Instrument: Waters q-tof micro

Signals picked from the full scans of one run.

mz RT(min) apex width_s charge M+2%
857.700 8.13 6.8e3 3 1 26
983.807 8.13 2.3e3 5 - -
708.507 8.13 1.4e3 11 - -
994.863 8.13 2.9e3 7 1 -
929.737 8.13 2.6e3 3 1 -
913.748 8.13 2.0e3 3 - -
744.667 8.13 1.8e3 4 - -
810.755 8.13 1.1e4 3 1 16
908.801 8.13 4.6e3 3 1 -
916.821 8.13 3.3e3 4 - -
975.765 8.13 2.6e3 4 1 -
959.765 8.13 1.6e3 2 - -
885.717 8.13 1.5e3 2 - -
815.710 8.14 3.5e3 3 1 22
831.679 8.14 2.7e3 3 1 39
983.788 8.14 1.3e3 4 1 -
913.761 8.14 2.6e3 2 - -
968.842 8.14 4.3e3 3 - -
903.710 8.14 1.5e3 3 - -
895.762 8.14 1.4e3 1 - -
955.855 8.15 2.8e3 2 - -
961.769 8.15 1.7e3 3 1 41
882.786 8.15 5.4e3 2 1 21
919.767 8.15 1.9e3 5 - -
887.744 8.16 2.6e3 3 - -
903.719 8.16 2.4e3 2 1 -
983.816 8.16 1.7e3 1 - -
841.734 8.17 2.8e3 2 - -
1079.941 8.17 1.7e3 3 1 -
919.780 8.17 2.3e3 3 - -
839.749 8.17 2.1e3 3 - -
945.787 8.17 1.6e3 4 - -
810.769 8.17 2.0e3 1 - -
922.741 8.18 4.1e3 2 - -
940.833 8.18 3.9e3 7 - -
834.789 8.18 3.8e3 3 1 -
813.729 8.18 2.1e3 2 1 19
935.744 8.18 1.9e3 6 - -
914.815 8.18 5.5e3 4 - -
956.839 8.18 1.6e3 2 - -
855.724 8.18 2.2e3 3 - -
808.773 8.19 4.3e3 3 1 -
829.709 8.19 1.6e3 2 1 -
890.805 8.19 1.5e3 3 - -
986.847 8.19 1.9e3 2 1 31
911.819 8.19 1.3e3 2 - -
288.924 8.19 1.3e3 5 - -
934.788 8.19 2.3e3 3 - -
960.811 8.20 1.5e3 3 - -
722.510 8.20 1.5e3 4 - -
195.124 8.20 1.5e3 7 - -
1004.865 8.21 1.4e3 4 - -
1053.930 8.21 2.1e3 3 1 21
961.827 8.21 1.6e3 3 1 -
874.785 8.21 1.5e3 1 - -
858.779 8.21 1.4e3 4 - -
958.874 8.22 2.3e3 4 - -
933.863 8.22 2.2e3 3 - -
859.776 8.22 1.3e3 4 - -
910.818 8.22 6.5e3 3 1 -
949.759 8.22 5.4e3 13 1 27
926.741 8.22 2.1e3 4 - -
790.559 8.22 1.7e3 4 - -
932.859 8.23 5.8e3 3 - -
979.863 8.23 1.6e3 3 - -
966.847 8.23 1.4e3 5 - -
577.520 8.23 6.3e3 4 1 -
920.837 8.23 2.8e3 3 - -
603.531 8.23 2.3e3 4 - -
858.748 8.23 2.2e3 2 - -
950.765 8.24 3.5e3 9 1 -
979.842 8.24 1.3e3 4 - -
858.758 8.24 3.0e3 1 - -
885.808 8.24 4.0e3 3 - -
874.713 8.25 2.5e3 3 1 -
907.858 8.25 2.2e3 2 1 -
946.870 8.25 1.3e3 1 - -
551.505 8.25 5.9e3 3 1 8
854.803 8.26 4.3e3 3 - -
1158.965 8.26 1.5e3 1 1 -
722.508 8.26 1.3e3 3 - -
979.856 8.27 1.6e3 2 - -
886.815 8.27 1.5e3 3 - -
911.811 8.27 1.4e3 5 1 -
961.822 8.27 1.8e3 1 - -
668.635 8.28 9.1e3 2 1 14
673.589 8.28 8.2e3 3 1 -
664.457 8.28 3.2e3 15 - -
858.785 8.28 3.1e3 3 1 -
906.837 8.28 2.6e3 5 - -
135.117 8.28 1.9e3 3 - -
689.567 8.28 1.4e3 3 - -
675.605 8.28 1.4e3 2 - -
980.865 8.29 7.3e3 4 1 -
338.342 8.29 3.9e3 24 1 -
161.133 8.29 3.1e3 3 - -
910.826 8.29 2.0e3 3 - -
985.810 8.29 1.6e3 3 - -
998.883 8.29 1.3e3 3 - -
933.790 8.30 9.7e3 8 1 -
